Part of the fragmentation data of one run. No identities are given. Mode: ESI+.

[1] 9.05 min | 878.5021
104.113:7 184.075:100 185.078:14 207.999:66 268.002:12 268.998:8 269.203:5 283.999:17 294.216:9 305.971:18 306.012:5 505.205:5 576.522:5 599.510:8 601.518:5 624.538:5 693.542:6 876.593:6 878.511:7

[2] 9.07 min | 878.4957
104.105:14 120.963:5 124.997:6 145.102:5 184.072:100 185.079:7 186.077:6 199.094:6 208.002:83 209.002:7 268.003:25 283.998:30 284.993:8 305.983:18 385.288:7 550.267:6 571.390:8 575.527:7 576.500:6 599.518:7 697.513:5 841.490:6

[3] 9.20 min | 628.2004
149.047:17 167.056:10 223.064:67 224.065:18 225.044:45 226.046:16 285.010:58 286.008:18 287.012:9 297.084:9 299.061:57 303.020:12 343.007:10 355.074:100 356.077:22 357.074:18 359.031:21 361.028:10 371.108:20 372.106:10 373.086:9 430.096:15

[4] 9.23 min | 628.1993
149.046:6 167.055:16 223.066:65 224.068:15 225.047:41 226.049:8 281.050:11 285.010:54 286.026:9 299.063:49 300.067:9 301.060:12 303.024:8 341.018:10 355.071:100 356.069:27 357.066:25 359.029:21 360.033:7 361.025:7 371.112:7 373.076:8

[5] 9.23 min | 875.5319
104.105:5 146.813:5 184.075:100 185.081:9 186.078:5 208.000:8 209.000:5 268.005:12 282.008:5 284.000:43 285.001:7 321.999:7 478.338:12 575.474:8 575.519:5 578.207:5 604.226:6 671.505:5 694.503:6 840.497:6 858.499:5 872.596:7

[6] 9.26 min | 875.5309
184.074:100 208.001:11 268.006:35 284.002:17 285.002:11 286.019:6 297.971:5 305.986:14 324.034:5 434.101:5 435.119:5 438.111:5 494.509:5 506.219:6 550.356:5 564.328:5 586.236:7 613.523:6 769.488:5 775.477:5 854.453:5 872.572:6

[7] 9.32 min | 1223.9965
184.075:5 423.325:100 424.332:24 441.336:19 442.337:9 823.671:20 824.667:12

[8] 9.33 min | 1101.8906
135.115:4 147.035:5 161.139:6 204.089:13 293.213:10 294.219:4 333.196:6 369.355:37 370.309:4 370.360:25 371.375:8 556.536:5 557.530:7 624.512:5 701.473:6 701.556:100 702.552:49 703.539:7 703.578:13

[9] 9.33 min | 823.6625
184.075:100 185.078:10 186.072:4 423.323:98 424.328:34 425.336:7 441.335:28 442.334:7

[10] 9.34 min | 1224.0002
423.325:100 424.331:28 441.337:20 442.341:6 823.660:12 824.667:5

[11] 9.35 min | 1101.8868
293.211:9 333.212:5 369.355:34 370.359:29 371.351:6 701.549:100 702.553:26 703.559:17 704.567:5

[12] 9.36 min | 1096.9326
293.212:16 311.225:10 369.353:100 370.357:29 701.564:17

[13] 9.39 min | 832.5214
184.075:100 185.075:7 361.276:11 647.505:17 648.512:6

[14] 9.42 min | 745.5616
109.079:7 109.099:7 125.000:9 127.113:6 147.119:6 177.154:7 184.073:100 239.238:5 245.148:6 265.260:6 275.201:7 314.306:6 385.279:7 386.280:6 601.465:7 601.515:18 602.523:18 603.470:6 603.531:27 604.553:16 605.462:6 701.546:7

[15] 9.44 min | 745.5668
124.998:4 135.117:9 176.151:4 184.072:100 185.077:8 189.120:4 306.279:6 313.277:6 387.296:5 588.480:5 601.518:18 602.497:4 602.530:6 603.541:33 604.435:6 604.545:11 605.557:6

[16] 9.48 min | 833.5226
184.074:100 203.180:4 361.277:11 647.509:22 648.507:10 649.529:5

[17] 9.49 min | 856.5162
119.087:6 135.121:8 184.075:100 185.075:7 203.182:12 207.999:87 211.126:6 225.156:8 259.171:6 268.007:6 284.000:11 315.192:6 322.018:7 385.273:14 386.277:15 473.319:7 523.228:6 671.504:41 672.513:22 673.504:10 767.469:8 856.521:8

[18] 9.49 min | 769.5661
95.083:6 121.104:4 184.074:100 185.079:10 330.281:4 337.267:5 339.290:6 624.509:7 625.518:11 627.535:18 628.540:7

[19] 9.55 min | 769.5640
135.117:5 184.042:5 184.074:100 265.252:5 338.280:4 339.293:6 624.511:14 625.524:27 626.525:8 627.533:14 628.540:8

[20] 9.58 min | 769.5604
120.090:5 146.987:4 184.074:100 185.069:5 203.182:6 265.249:5 338.278:12 339.292:12 340.288:6 341.307:7 624.512:14 625.516:23 626.524:11 627.536:16 629.561:5 630.560:5

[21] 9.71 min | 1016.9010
122.105:6 177.173:6 233.229:9 275.197:6 279.119:6 293.214:16 311.222:7 332.974:5 369.352:100 370.355:46

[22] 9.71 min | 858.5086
81.073:5 119.091:10 145.070:5 184.075:100 185.081:8 199.152:11 208.002:33 262.951:6 268.001:13 269.155:5 283.998:37 305.975:5 313.263:6 369.362:8 377.144:6 385.275:10 387.284:6 655.484:5 671.500:24 672.519:10 673.511:11 674.510:6

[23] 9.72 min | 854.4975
107.084:6 146.977:6 159.118:8 173.091:7 184.076:100 185.074:9 199.110:6 203.177:6 207.999:81 223.061:8 268.001:6 284.003:13 299.058:9 361.287:7 372.110:9 385.283:13 406.051:7 575.490:10 648.528:7 669.476:16 671.502:35 854.502:12

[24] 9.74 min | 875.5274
184.054:10 184.079:100 184.106:12 224.944:6 268.009:47 269.001:8 284.008:54 285.009:6 286.010:8 305.970:11 324.032:10 324.997:6 326.018:7 328.111:7 335.050:7 472.135:9 503.198:8 562.285:12 575.510:21 577.519:8 578.277:7 599.550:7

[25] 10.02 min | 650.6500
145.103:4 195.143:5 248.253:5 252.269:9 262.253:9 263.251:5 264.236:17 264.271:100 265.271:19 266.275:10 282.278:23 285.062:4 383.340:5 630.615:4

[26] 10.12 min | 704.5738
120.970:4 147.117:4 184.074:100 194.997:4 217.159:4 223.052:5 294.249:5 299.066:6 333.202:14 335.225:12 355.074:13 369.354:6 504.494:4 701.560:7

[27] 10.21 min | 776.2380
146.987:13 149.048:8 167.053:15 184.076:100 223.066:38 224.072:13 225.068:16 281.049:11 285.008:13 298.079:9 299.059:39 300.063:12 301.061:15 345.977:9 355.071:97 356.069:27 357.072:21 359.033:23 371.110:25 374.099:9 429.084:12 445.129:18

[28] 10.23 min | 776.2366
167.057:8 184.074:13 223.063:32 224.063:10 225.045:10 281.050:10 285.011:14 297.084:12 299.063:48 300.063:11 301.063:7 355.071:100 356.071:31 357.070:18 359.029:45 360.031:11 371.103:31 372.103:14 373.092:10 429.090:24 430.092:7 445.125:9

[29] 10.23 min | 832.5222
184.074:100 185.081:10 203.179:4 207.997:4 283.994:5 647.503:23 648.513:5 829.558:4

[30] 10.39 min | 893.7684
71.083:5 132.109:8 153.139:6 165.089:21 251.239:5 284.003:6 303.238:7 369.346:6 429.305:6 429.375:100 430.312:6 430.372:20 431.387:8

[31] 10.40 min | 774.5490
98.057:6 131.088:6 149.046:10 163.143:6 166.169:5 168.009:5 184.074:100 223.061:10 281.058:10 297.079:7 299.062:17 300.063:14 313.310:6 355.070:22 359.031:10 360.027:6 371.101:11 385.281:6 415.037:12 418.040:9 445.130:8 637.564:7

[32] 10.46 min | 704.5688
86.101:7 124.996:6 133.071:5 184.073:54 223.066:10 224.063:5 263.238:7 299.051:5 333.208:14 334.205:8 335.222:100 336.218:21 357.080:5 359.028:7 369.363:9 370.344:6 371.105:8 383.338:6 661.404:5 701.561:5 702.558:8 704.564:15

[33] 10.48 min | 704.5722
133.098:11 184.075:98 211.007:5 225.041:8 235.131:6 285.017:8 299.059:6 317.222:5 333.200:13 335.219:100 336.220:25 355.072:16 359.037:6 360.025:6 369.358:10 370.355:8 371.102:8 383.336:7 701.498:7 701.568:7 702.564:8 704.572:42

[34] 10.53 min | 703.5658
147.113:7 161.136:6 175.145:7 184.075:56 203.164:4 264.261:7 286.011:8 300.063:5 333.210:14 334.216:9 335.221:100 336.224:15 338.280:7 355.066:7 357.069:6 370.353:11 699.609:6 703.564:39

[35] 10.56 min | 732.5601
111.118:6 184.073:100 185.076:11 263.243:4 311.265:4 383.339:17 384.337:6 729.513:8

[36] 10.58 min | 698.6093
109.100:7 135.118:11 147.121:10 149.133:8 161.134:17 175.150:15 189.168:6 203.178:9 205.199:8 217.199:13 229.201:7 252.268:10 257.226:9 259.250:6 264.268:100 265.274:9 282.276:9 333.205:11 369.352:55 370.351:17 520.512:8 521.511:6

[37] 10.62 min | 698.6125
95.084:12 109.105:13 133.098:6 135.116:16 147.117:16 161.137:9 179.180:10 189.164:9 201.162:7 215.177:9 229.200:8 243.211:8 252.270:9 256.266:10 257.225:7 264.270:100 265.271:21 282.275:15 369.351:76 370.357:20 383.327:9 444.339:7

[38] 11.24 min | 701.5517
135.118:6 333.205:100 334.208:22 335.220:8 701.553:30

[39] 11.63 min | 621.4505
139.033:22 143.087:16 197.077:34 253.082:22 253.106:91 264.269:16 393.963:16 415.973:25 455.990:20 476.005:16 477.990:41 540.006:100 541.016:32 558.007:30

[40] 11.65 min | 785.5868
90.979:5 120.969:7 146.980:5 184.073:100 185.075:6 217.148:6 421.194:7 533.401:6 717.541:9 725.516:6 744.504:5 745.968:6 782.591:5 783.564:6 785.592:11

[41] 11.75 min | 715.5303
333.204:25 334.200:9 335.214:5 349.196:4 383.340:4 405.326:13 572.506:4 715.535:100

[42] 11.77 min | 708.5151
439.210:12 440.209:11 495.266:50 496.274:27 551.257:6 551.330:95 552.329:35 553.337:9 607.390:100 608.352:11 608.394:40 609.406:13 663.455:37 664.337:5 664.455:22 665.429:6 665.469:16

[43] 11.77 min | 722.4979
439.199:9 440.208:5 495.265:69 496.270:17 551.329:100 552.328:32 553.337:7 607.395:74 608.396:27 609.412:5 663.456:29 664.457:18 685.440:58 686.422:7

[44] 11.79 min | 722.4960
439.204:16 495.191:4 495.267:83 496.270:26 497.281:6 551.329:100 552.334:39 553.344:6 607.393:87 608.397:42 609.392:5 663.456:42 664.455:20 665.465:6 685.438:77 686.444:5

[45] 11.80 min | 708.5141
184.062:5 431.097:4 439.222:5 495.266:78 496.271:24 551.246:6 551.330:100 552.332:21 553.337:8 607.328:10 607.394:54 608.284:6 608.399:23 609.388:10 663.456:42 664.460:24 665.460:11

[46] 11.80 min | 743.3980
80.050:18 105.071:5 184.077:8 325.083:5 495.274:5 551.342:5 607.389:6 685.441:100 686.448:46 687.446:14 743.397:5

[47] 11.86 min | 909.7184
107.968:5 124.066:6 124.088:50 206.143:5 247.167:100 248.160:8 249.114:6 277.204:6 294.211:7 493.404:6 685.436:10 854.599:5

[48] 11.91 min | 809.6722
86.092:6 104.086:5 150.103:5 184.046:4 184.073:100 185.080:21 203.108:5 623.493:10 630.612:4 640.531:4 685.557:4 753.482:5 755.490:4 806.538:6 806.583:7 806.643:10 807.564:7 807.647:12 809.678:5

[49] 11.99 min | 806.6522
146.986:13 184.074:100 184.111:5 186.083:5 695.017:5 806.651:22

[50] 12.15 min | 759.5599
97.079:6 119.080:5 124.999:4 134.033:5 172.029:4 184.072:100 185.080:7 186.075:6 220.064:5 231.117:5 233.076:4 373.207:4 389.199:16 390.194:6 391.209:13 392.222:5 601.431:6 602.438:4 757.538:11 759.551:7

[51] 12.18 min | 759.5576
101.073:4 133.090:5 184.074:100 194.076:5 389.191:31 391.160:4 391.221:12 392.210:6 757.540:8 759.558:18

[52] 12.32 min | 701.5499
121.102:5 175.149:5 195.098:6 315.195:42 316.200:9 317.200:5 331.190:4 333.202:100 334.205:7 335.192:4 335.216:6 356.076:5 369.358:5 683.532:8 701.551:51

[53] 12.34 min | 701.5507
147.121:4 167.056:4 184.069:4 195.096:4 225.039:6 315.193:47 316.194:15 333.145:4 333.205:100 334.208:27 355.072:4 683.510:4 683.560:6 684.535:5 701.550:84

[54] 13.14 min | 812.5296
164.006:35 184.072:100 203.185:5 341.304:9 625.503:6 627.467:9 627.533:9 629.477:7 630.469:8 671.483:6 671.520:8 673.518:19 674.519:8 751.460:6 752.435:6 753.450:8 755.537:8 767.416:6 769.486:6 771.506:6 810.508:8 812.538:30

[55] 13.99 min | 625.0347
475.996:4 477.989:7 540.007:16 622.031:100 623.034:24

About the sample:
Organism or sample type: Mus musculus
MS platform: maXis
Method: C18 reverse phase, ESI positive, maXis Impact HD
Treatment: gavage of Glycocholic acid
Background: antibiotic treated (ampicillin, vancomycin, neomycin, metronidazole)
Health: healthy
Material: blood
Extract: methanol-water (7:3)
Dataset: Antibiotic Mice All Tissue
Keywords: Antibiotics, Bile Acids, Mice tissue
